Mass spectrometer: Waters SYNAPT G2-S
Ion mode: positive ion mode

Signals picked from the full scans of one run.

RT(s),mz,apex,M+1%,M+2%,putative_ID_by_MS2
201,498.286,6.1e5,25,7,
201,524.369,4.8e5,25,4,LPC 18:0; C26H54NO7P [M+H]+
201,522.353,3.6e5,25,-,
201,355.262,1.6e5,-,-,
201,480.368,1.0e5,7,-,
201,542.322,2.5e4,35,-,
201,452.279,1.8e4,27,-,
201,504.342,1.4e4,26,-,
205,520.338,7.0e5,26,-,LPC 18:2; C26H50NO7P [M+H]+
205,450.266,8.1e4,27,3,
205,184.073,7.4e4,5,-,
205,502.327,2.5e4,31,-,
205,510.353,1.8e4,26,-,
210,496.338,2.3e6,24,3,LPC 16:0; C24H50NO7P [M+H]+
210,478.327,8.7e4,25,7,
210,497.303,4.0e4,-,-,
210,515.312,2.9e4,39,-,
210,104.107,2.6e4,-,-,
210,136.062,2.1e4,-,-,
210,518.321,1.5e4,25,-,
213,496.271,7.2e5,26,-,
213,478.260,3.5e5,25,-,
213,460.250,2.0e5,25,-,
213,552.237,1.9e5,26,-,
213,335.236,7.9e4,25,-,
213,494.322,5.8e4,26,-,
213,536.263,3.5e4,28,-,
213,514.282,3.5e4,27,-,
213,317.226,2.5e4,24,-,
213,572.334,1.8e4,37,-,
213,590.193,1.4e4,29,-,
213,574.219,1.3e4,26,-,
217,482.359,1.4e4,26,-,
217,476.244,1.2e4,36,-,
222,513.297,5.4e4,26,-,
222,502.291,2.7e4,26,11,
222,526.290,2.0e4,31,12,
226,482.322,1.5e4,-,-,
226,666.381,1.4e4,38,-,
231,494.255,1.7e4,-,-,
231,480.311,1.4e4,46,-,
231,410.179,1.3e4,-,-,
231,484.278,1.2e4,22,-,
234,268.103,1.6e4,-,-,
240,629.355,6.1e4,35,18,
243,538.278,2.0e5,-,-,
247,540.280,1.6e4,-,-,
252,554.253,1.4e6,27,14,
252,574.349,2.5e5,29,9,
252,520.268,4.5e4,26,-,
252,413.265,2.2e4,25,-,
256,463.213,1.6e4,-,-,
256,463.231,1.2e4,-,-,
261,462.412,7.8e4,12,-,
261,463.359,5.2e4,7,-,
261,462.565,3.8e4,10,-,
261,463.129,2.3e4,-,-,
261,462.320,1.5e4,-,-,
264,463.124,2.0e4,-,-,
264,516.297,1.6e4,33,-,
269,652.334,1.3e5,34,10,
273,480.367,6.4e4,-,-,
273,450.265,4.6e4,27,-,
273,497.302,2.9e4,-,-,
273,110.035,1.9e4,-,-,
273,452.280,1.5e4,28,-,
273,515.311,1.3e4,-,-,
277,137.046,8.0e5,5,1,
277,119.035,2.4e4,-,-,
277,552.237,2.2e4,-,-,
294,240.102,1.3e5,15,-,
294,692.391,1.6e4,-,-,
299,478.260,1.0e5,27,-,
299,632.402,4.9e4,36,12,
299,160.076,2.2e4,-,-,
303,166.073,3.9e4,-,-,
303,391.283,2.3e4,26,21,
303,429.298,1.3e4,-,-,
307,353.247,3.5e5,23,-,C24H33O2+
307,377.144,3.1e5,17,3,C17H21N4O6+
307,371.257,1.2e5,23,-,C24H35O3+
307,335.236,1.1e5,24,-,
307,570.280,4.6e4,30,11,
307,389.267,4.1e4,29,-,
307,317.225,3.3e4,27,-,
307,271.169,3.2e4,-,-,
307,235.148,2.2e4,-,-,
307,253.158,1.7e4,-,-,
312,631.345,4.5e4,41,-,
312,413.303,2.6e4,-,-,
312,414.302,2.3e4,29,-,
312,446.271,1.9e4,-,-,
312,444.309,1.6e4,-,-,
312,613.333,1.5e4,42,-,
312,682.376,1.5e4,45,-,
312,560.260,1.3e4,30,-,
315,666.381,6.5e4,35,14,
315,680.361,1.2e4,-,-,
315,405.262,1.2e4,26,-,
320,687.312,2.3e4,-,-,
320,546.280,2.0e4,34,17,
324,316.211,1.9e4,-,-,
324,534.293,1.3e4,38,-,
324,465.284,1.2e4,-,-,
329,341.304,1.3e5,20,-,
329,583.322,9.6e4,28,7,
329,565.311,8.3e4,26,-,
329,387.252,5.1e4,27,-,C24H35O4+
329,369.241,1.9e4,31,-,
329,492.275,1.6e4,38,-,
333,603.290,1.9e5,30,10,
333,659.256,6.0e4,28,25,
333,361.273,4.5e4,23,-,C23H37O3+
333,639.287,4.4e4,27,-,
333,621.300,3.2e4,31,-,
333,643.283,2.7e4,-,-,
333,623.314,2.4e4,-,-,
333,585.280,2.1e4,-,-,
333,269.226,1.8e4,-,-,
336,339.288,2.2e4,-,-,
336,581.306,1.6e4,-,-,
336,457.088,1.5e4,-,-,
336,563.296,1.4e4,35,-,
336,263.139,1.2e4,20,-,
345,246.171,7.6e4,-,-,
345,633.354,3.1e4,32,-,
345,207.113,2.9e4,15,-,
345,464.278,2.0e4,-,-,
350,355.263,5.2e6,27,3,
350,373.273,8.7e5,23,3,
350,447.249,5.6e5,23,9,
350,431.275,1.7e5,23,3,
350,839.561,6.6e4,52,14,C48H80NaO10+
350,213.164,5.0e4,17,-,
350,245.153,3.9e4,-,-,
350,313.273,3.8e4,-,-,
350,159.117,3.7e4,-,-,
350,247.170,3.4e4,15,-,
350,426.319,3.2e4,31,7,
350,817.580,3.1e4,46,-,
350,241.195,2.8e4,21,-,
350,145.101,2.7e4,12,-,
350,537.280,2.6e4,-,-,
350,239.179,2.4e4,-,-,
350,261.184,2.3e4,18,-,
350,555.289,2.3e4,-,-,
350,255.210,2.2e4,17,-,
350,259.169,2.2e4,18,-,
350,273.184,2.1e4,19,-,
350,505.207,2.1e4,25,40,
350,313.215,1.8e4,26,-,
350,611.257,1.5e4,-,-,
350,254.202,1.3e4,-,-,
350,446.270,1.2e4,44,-,
350,215.179,1.2e4,-,-,
354,271.060,2.0e4,15,-,
354,446.288,1.9e4,-,-,
354,447.091,1.7e4,25,-,
354,518.286,1.4e4,-,-,
359,445.233,3.4e4,28,-,
362,460.250,1.1e5,25,-,
362,332.330,4.0e4,25,-,
362,371.257,3.1e4,26,-,
362,570.246,3.0e4,28,13,
362,304.299,2.3e4,23,-,
362,608.203,1.9e4,27,-,
362,341.247,1.8e4,25,-,
362,592.228,1.4e4,38,-,
362,514.281,1.3e4,31,-,
366,173.130,2.6e4,8,-,
366,524.367,2.4e4,30,-,
366,476.244,1.8e4,37,-,
366,290.159,1.6e4,18,-,
371,570.280,6.6e4,30,-,
371,546.280,2.2e4,30,-,
371,664.266,1.5e4,34,-,
371,361.272,1.5e4,29,-,
371,552.269,1.4e4,-,-,
375,603.290,4.3e4,29,12,
375,246.181,1.7e4,-,-,
380,137.046,2.0e6,5,-,
380,307.043,1.4e6,10,7,
380,291.069,3.2e5,10,1,C10H12N4NaO5+
380,559.148,1.4e5,22,4,C20H24N8NaO10+
380,159.028,1.1e5,6,-,
380,175.002,7.4e4,-,-,
380,119.035,4.8e4,-,-,
380,110.035,4.2e4,-,-,
380,341.304,3.0e4,22,-,
380,583.321,2.0e4,30,-,
380,565.311,1.9e4,30,9,
380,633.354,1.6e4,42,-,
380,339.288,1.4e4,-,-,
383,412.283,2.7e5,25,4,
383,504.270,1.5e5,27,11,
383,488.296,6.6e4,26,6,
383,313.273,2.9e4,23,-,
383,756.375,2.5e4,-,-,
383,537.279,1.9e4,-,-,
392,430.294,1.5e5,26,4,C26H40NO4+
